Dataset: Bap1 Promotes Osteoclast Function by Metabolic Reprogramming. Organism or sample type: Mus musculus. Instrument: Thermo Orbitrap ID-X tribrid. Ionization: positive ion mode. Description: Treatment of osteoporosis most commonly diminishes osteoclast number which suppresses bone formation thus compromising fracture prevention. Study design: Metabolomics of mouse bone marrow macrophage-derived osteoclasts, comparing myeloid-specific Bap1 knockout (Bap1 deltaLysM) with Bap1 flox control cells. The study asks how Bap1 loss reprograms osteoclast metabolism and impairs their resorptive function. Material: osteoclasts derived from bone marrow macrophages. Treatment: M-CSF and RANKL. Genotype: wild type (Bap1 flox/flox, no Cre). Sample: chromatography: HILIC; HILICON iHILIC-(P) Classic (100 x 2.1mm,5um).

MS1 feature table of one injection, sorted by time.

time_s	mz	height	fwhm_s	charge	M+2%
628	158.961	2.6e4	87	-	-
628	521.023	2.3e4	13	-	-
628	367.041	2.0e4	12	-	-
628	258.110	1.9e4	15	-	-
628	269.166	1.9e4	19	-	-
628	244.140	1.7e4	12	-	-
628	173.478	1.7e4	15	-	-
628	543.005	1.6e4	13	-	-
628	191.077	1.5e4	13	-	-
628	250.158	1.1e4	12	-	-
628	147.116	9.0e3	10	-	-
628	323.077	8.4e3	13	-	-
628	389.023	8.3e3	13	-	-
628	112.076	8.0e3	75	-	-
628	270.148	6.8e3	15	-	-
630	405.026	8.0e3	12	-	-
630	201.632	6.9e3	15	-	-
630	212.128	5.7e3	56	-	-
634	162.009	1.8e4	69	-	-
638	114.066	6.2e4	8	-	-
638	164.007	9.3e3	50	-	-
638	253.146	7.4e3	21	-	-
638	153.077	6.2e3	54	-	-
638	726.845	5.6e3	60	-	-
641	158.092	2.0e5	10	1	-
641	116.071	1.1e5	13	1	-
641	175.125	4.0e4	13	-	-
641	175.126	2.0e4	15	-	-
641	373.065	1.9e4	15	-	-
641	114.103	1.8e4	13	-	-
641	70.065	1.5e4	17	-	-
641	157.108	1.3e4	13	-	-
641	386.207	7.4e3	10	-	-
641	169.097	5.7e3	42	-	-
643	130.098	1.2e5	13	1	-
643	214.640	1.2e5	17	2	-
643	176.116	8.4e4	13	1	-
643	197.101	4.7e4	13	-	-
643	173.479	2.4e4	23	-	-
643	219.083	2.1e4	11	-	-
643	395.047	1.7e4	15	-	-
643	428.273	1.5e4	17	-	-
643	122.099	9.9e3	17	-	-
643	550.993	7.1e3	11	-	-
643	179.090	7.0e3	17	-	-
643	433.031	6.9e3	10	-	-
643	527.047	6.6e3	13	-	-
643	417.029	6.3e3	17	-	-
643	182.154	6.2e3	148	-	-
643	106.053	5.7e3	63	-	-
645	123.055	1.6e5	6	-	-
645	116.071	8.2e4	17	1	-
645	337.899	4.2e4	11	-	-
645	175.131	8.9e3	10	-	-
645	252.163	8.7e3	13	-	-
645	252.939	7.0e3	27	-	-
645	163.133	6.8e3	119	-	-
645	236.635	5.8e3	21	-	-
647	152.107	9.6e3	63	-	-
647	175.128	9.0e3	13	-	-
647	571.011	9.0e3	15	-	-
647	133.063	6.6e3	31	-	-
647	150.066	5.8e3	11	-	-
649	189.135	1.6e4	11	-	-
649	178.123	1.1e4	81	-	-
651	138.091	1.8e5	23	-	-
651	123.055	1.7e5	8	-	-
651	212.095	1.6e5	13	-	-
651	114.067	6.2e4	17	-	-
651	136.062	5.7e4	29	-	-
651	130.109	3.2e4	58	-	-
651	235.966	1.3e4	113	-	-
651	209.630	8.6e3	23	-	-
651	131.082	8.1e3	111	-	-
653	604.385	2.4e4	8	1	-
655	132.077	5.4e4	10	-	-
657	123.055	1.6e5	10	-	-
659	146.980	1.3e5	27	-	-
659	104.107	3.6e4	15	-	-
659	258.110	2.3e4	8	-	-
659	137.046	1.1e4	15	-	-
661	258.920	7.1e3	39	-	-
662	141.113	1.8e4	8	-	-
662	396.887	1.1e4	44	-	-
662	104.082	7.8e3	19	-	-
662	382.903	5.7e3	56	-	-
664	214.144	1.9e4	132	-	-
664	478.848	5.8e3	42	-	-
666	198.953	7.2e4	65	-	-
666	417.866	1.5e4	10	-	-
666	164.067	8.7e3	203	-	-
666	748.827	5.9e3	52	-	-
668	102.128	6.5e4	13	-	-
670	146.980	1.6e5	12	-	-
670	236.909	7.8e3	58	-	-
670	412.873	6.0e3	39	-	-
674	138.091	2.0e5	23	-	-
674	233.915	2.5e4	60	-	-
674	259.966	1.9e4	115	-	-
674	123.964	1.2e4	188	-	-
674	596.809	1.2e4	35	-	-
676	212.095	2.0e5	19	-	-
676	92.037	2.0e5	15	-	-
676	198.953	8.4e4	27	-	-
676	574.827	9.9e3	46	-	-
676	202.924	8.0e3	39	-	-
676	97.040	5.9e3	21	-	-
676	420.857	5.6e3	44	-	-
678	102.128	5.9e4	21	-	-
678	124.087	5.4e4	46	-	-
678	276.930	1.6e4	46	-	-
678	75.055	1.5e4	40	-	-
678	128.071	1.2e4	188	-	-
678	99.075	1.1e4	195	-	-
678	277.977	9.8e3	100	-	-
678	320.894	8.8e3	33	-	-
678	434.855	5.9e3	35	-	-
678	398.875	5.9e3	44	-	-
678	211.133	5.6e3	58	-	-
680	123.055	1.8e5	29	-	-
680	146.980	1.6e5	14	-	-
680	114.066	7.5e4	37	-	-
680	142.061	3.0e4	282	-	-
680	572.863	1.7e4	52	-	-
680	298.912	1.4e4	46	-	-
680	74.071	9.9e3	54	-	-
682	144.066	9.4e3	46	-	-
686	138.091	1.8e5	8	-	-
688	136.062	6.1e4	39	-	-
688	396.899	4.8e4	52	-	-
688	98.071	1.9e4	6	-	-
688	594.845	1.5e4	46	-	-
688	258.891	9.2e3	14	-	-
688	280.902	7.2e3	31	-	-
689	111.080	6.3e3	32	-	-
691	220.935	1.2e5	42	-	-
691	132.077	5.7e4	10	-	-
691	418.881	3.3e4	41	-	-
691	98.072	9.1e3	39	-	-
691	616.827	7.7e3	27	-	-
691	103.956	6.8e3	31	-	-
691	342.876	5.7e3	12	-	-
693	146.165	3.1e4	6	-	-
693	440.863	3.1e4	12	-	-
693	116.143	1.0e4	20	-	-
693	202.924	1.0e4	13	-	-
693	280.873	9.2e3	14	-	-
693	638.809	7.3e3	15	-	-
693	302.855	5.7e3	8	-	-
695	138.091	1.8e5	13	-	-
695	462.845	2.9e4	12	-	-
695	484.827	1.2e4	8	-	-
697	123.055	1.7e5	36	-	-
699	220.935	2.0e5	13	-	-
701	242.917	1.5e5	22	-	-
703	264.899	1.2e5	23	-	-
703	128.950	9.1e4	7	-	-
703	104.107	3.1e4	7	-	-
703	292.877	2.1e4	16	-	-
703	226.905	1.4e4	7	-	-
703	186.912	1.2e4	12	-	-
703	348.881	1.1e4	18	-	-
705	286.881	9.2e4	21	-	-
705	326.874	3.6e4	23	-	-
705	370.863	2.5e4	18	-	-
705	332.869	2.3e4	16	-	-
705	392.845	2.0e4	14	-	-
705	128.943	1.9e4	19	-	-
705	516.846	1.2e4	28	-	-
705	476.828	9.5e3	13	-	-
705	622.811	8.1e3	11	-	-
706	296.918	7.9e4	17	-	-
706	610.866	7.0e4	12	-	-
706	234.911	5.5e4	17	-	-
706	274.901	5.2e4	15	-	-
706	760.793	5.2e4	10	-	-
706	581.838	4.3e4	9	-	-
706	400.903	3.5e4	12	-	-
706	314.903	3.5e4	12	-	-
706	128.960	3.3e4	19	-	-
706	561.829	3.1e4	9	-	-
706	462.878	3.1e4	12	-	-
706	623.829	2.7e4	12	-	-
706	340.869	2.3e4	12	-	-
706	212.936	2.2e4	9	-	-
706	168.952	2.0e4	14	-	-
706	804.759	1.8e4	15	-	-
706	538.828	1.7e4	18	-	-
706	234.929	1.7e4	14	-	-
706	895.783	1.5e4	7	-	-
706	85.220	1.0e4	9	-	-
706	464.856	9.7e3	7	-	-
706	86.909	7.8e3	10	-	-
708	526.883	2.0e5	12	1	-
708	464.883	2.0e5	12	-	-
708	698.793	1.5e5	10	1	-
708	738.811	1.4e5	10	1	-
708	800.812	1.3e5	10	1	7
708	316.921	1.2e5	12	-	-
708	822.794	1.0e5	10	-	-
708	694.848	8.6e4	12	-	-
708	356.913	8.3e4	12	-	-
708	157.170	8.0e4	36	1	-
708	636.793	7.2e4	10	-	-
708	778.830	5.1e4	12	-	-
708	104.992	4.1e4	21	-	-
708	696.820	3.9e4	10	-	-
708	749.802	3.8e4	9	-	-
708	665.821	3.6e4	9	-	-
708	685.829	3.2e4	9	-	-
708	707.812	3.2e4	9	-	-
708	612.838	2.8e4	9	-	-
708	780.802	2.8e4	9	-	-
708	720.776	2.7e4	15	-	-
708	727.821	2.3e4	9	-	-
708	550.838	2.3e4	5	-	-
708	302.905	2.3e4	15	-	-
708	643.839	2.3e4	7	-	-
708	758.819	2.2e4	7	-	-
708	408.869	1.8e4	14	-	-
708	342.898	1.7e4	9	-	-
708	68.728	1.6e4	15	-	-
708	990.759	1.6e4	7	-	-
708	656.801	1.3e4	7	-	-
708	454.846	1.3e4	27	-	-
708	354.895	1.2e4	8	-	-
708	864.785	1.1e4	9	-	-
710	252.928	1.3e5	14	-	-
710	358.893	1.1e5	12	-	-
710	234.912	9.0e4	12	-	-
710	250.949	8.3e4	15	-	-
710	422.885	8.3e4	10	-	-
710	884.793	8.3e4	12	-	-
710	234.925	7.3e4	10	-	-
710	274.919	6.4e4	12	-	-
710	274.903	5.9e4	12	-	-
710	782.776	5.3e4	12	-	-
710	906.775	5.3e4	12	-	-
710	168.950	3.4e4	12	-	-
710	592.803	3.3e4	10	-	-
710	968.776	3.1e4	8	-	-
710	340.894	2.9e4	12	-	-
710	603.820	2.6e4	8	-	-
710	528.850	2.0e4	10	-	-
710	658.776	1.9e4	12	-	-
710	833.785	1.8e4	14	-	-
710	68.727	1.7e4	17	-	-
710	84.911	1.6e4	14	-	-
710	398.885	1.6e4	10	-	-
711	78.956	1.1e5	7	-	-
711	173.478	7.0e4	21	-	-
711	128.960	2.5e4	21	-	-
711	128.962	2.2e4	19	-	-
711	589.825	2.2e4	7	-	-
711	128.947	1.6e4	19	-	-
711	746.799	1.6e4	9	-	-
711	608.777	1.6e4	9	-	-
711	642.811	1.4e4	17	-	-
711	631.815	1.0e4	9	-	-
713	692.785	7.7e4	12	-	-
713	630.785	6.4e4	12	-	-
713	568.784	5.2e4	12	-	-
713	168.942	3.1e4	14	-	-
713	838.767	2.9e4	12	-	-
713	798.749	2.3e4	9	-	-
713	794.805	1.7e4	9	-	-
713	274.925	1.3e4	14	-	-
715	502.839	1.7e5	12	-	-
715	524.821	1.6e5	12	1	8
715	224.912	1.2e5	17	-	-
715	586.821	1.2e5	12	-	-
715	670.803	1.2e5	10	-	-
715	608.803	1.1e5	10	-	-
715	648.822	1.0e5	12	-	-
715	564.839	1.0e5	12	-	-
715	546.803	8.1e4	10	-	-
715	542.857	7.8e4	12	-	-
715	732.804	7.6e4	14	-	-
715	502.813	6.4e4	14	-	-
715	173.479	5.3e4	24	-	-
715	714.767	4.6e4	12	-	-
715	754.785	4.4e4	10	-	-
715	816.785	3.6e4	10	-	-
715	312.892	2.7e4	15	-	-
715	776.768	2.4e4	9	-	-
715	900.767	2.3e4	10	-	-
715	652.767	1.9e4	9	-	-
715	128.965	1.3e4	19	-	-
715	274.936	1.2e4	12	-	-
715	504.837	1.2e4	7	-	-
715	478.852	1.2e4	9	-	-
715	681.794	1.1e4	7	-	-
716	480.857	7.9e4	14	-	-
716	128.957	6.8e4	26	-	-
716	686.777	6.1e4	14	-	-
716	268.902	5.7e4	14	-	-
716	708.759	5.3e4	9	-	-
716	332.895	3.9e4	14	-	-
716	414.821	3.5e4	10	-	-
716	710.822	3.5e4	10	-	-
716	438.859	2.5e4	14	-	-
716	832.759	2.2e4	9	-	-
716	266.923	2.1e4	9	-	-
716	374.866	1.7e4	10	-	-
716	436.829	1.7e4	12	-	-
716	688.777	1.7e4	10	-	-
716	854.741	1.6e4	10	-	-
716	336.872	1.6e4	14	-	-
716	318.879	1.1e4	12	-	-
716	650.821	9.2e3	10	-	-
718	456.812	1.4e5	12	-	-
718	478.794	1.4e5	10	-	-
718	350.848	1.3e5	14	-	-
718	434.830	1.1e5	14	-	-
718	308.856	1.0e5	14	-	-
718	518.813	8.1e4	12	-	-
718	602.795	8.0e4	10	-	-
718	540.795	7.5e4	12	-	-
718	580.813	6.3e4	12	-	-
718	496.831	6.0e4	12	-	-
718	664.795	5.6e4	10	-	-
718	624.777	5.5e4	10	-	-
718	562.776	5.4e4	9	-	-
718	558.831	4.8e4	12	-	-
718	494.768	4.8e4	12	-	-
718	202.892	4.2e4	16	-	-
718	748.777	4.0e4	12	-	-
718	646.759	3.5e4	12	-	-
718	518.787	3.3e4	9	-	-
718	450.804	3.3e4	14	-	-
718	472.786	3.2e4	14	-	-
718	770.760	3.2e4	9	-	-
718	702.751	3.1e4	12	-	-
718	534.787	2.9e4	12	-	-
718	144.932	2.8e4	12	-	-
718	584.758	2.4e4	10	-	-
718	626.839	2.3e4	12	-	-
718	640.751	2.3e4	12	-	-
718	730.740	2.2e4	9	-	-
718	680.769	2.2e4	14	-	-
718	144.933	2.0e4	14	-	-
718	458.811	2.0e4	10	-	-
718	480.792	2.0e4	9	-	-
718	726.794	2.0e4	14	-	-
718	724.733	1.9e4	12	-	-
718	352.846	1.9e4	14	-	-
718	348.869	1.8e4	12	-	-
718	420.855	1.7e4	14	-	-
718	662.733	1.6e4	9	-	-
718	250.900	1.5e4	12	-	-
718	430.794	1.4e4	7	-	-
718	510.742	1.4e4	7	-	-
718	792.741	1.3e4	7	-	-
718	284.876	1.3e4	10	-	-
718	786.734	1.1e4	14	-	-
718	600.732	1.0e4	10	-	-
720	322.832	1.5e5	14	-	-
720	428.796	5.8e4	12	-	-
720	284.838	3.5e4	16	-	-
720	324.830	3.4e4	14	-	-
720	80.954	3.2e4	16	-	-
720	596.787	2.7e4	10	-	-
720	618.769	2.1e4	10	-	-
720	556.768	2.1e4	12	-	-
720	578.750	2.0e4	7	-	-
720	574.805	2.0e4	14	-	-
720	342.847	1.7e4	16	-	-
720	452.802	1.4e4	7	-	-
720	512.805	1.4e4	11	-	-
720	162.906	1.2e4	12	-	-
720	496.766	1.1e4	9	-	-
720	240.886	1.1e4	10	-	-
720	226.911	1.0e4	12	-	-
720	612.760	8.2e3	12	-	-
722	94.930	1.3e5	9	-	-
722	388.804	9.2e4	14	-	-
722	366.822	2.7e4	14	-	-
722	390.802	1.9e4	12	-	-
722	412.849	1.2e4	14	-	-
722	444.770	1.0e4	11	-	-
722	328.866	9.3e3	14	-	-
722	340.804	7.1e3	9	-	-
723	282.840	1.6e5	16	-	-
723	176.875	1.5e5	18	-	-
723	216.868	4.0e4	14	-	-
723	178.873	3.7e4	18	-	-
723	96.928	1.8e4	18	-	-
723	298.814	1.7e4	14	-	-
723	160.906	1.5e4	16	-	-
723	218.866	1.3e4	14	-	-
723	520.811	9.8e3	9	-	-
723	488.760	8.9e3	7	-	-
723	160.907	7.5e3	14	-	-
723	634.743	5.8e3	9	-	-
725	94.930	1.5e5	22	-	-
725	280.873	4.8e4	35	-	-
725	302.855	3.2e4	19	-	-
725	338.806	2.5e4	16	-	-
725	404.778	1.7e4	11	-	-
725	466.778	1.0e4	9	-	-
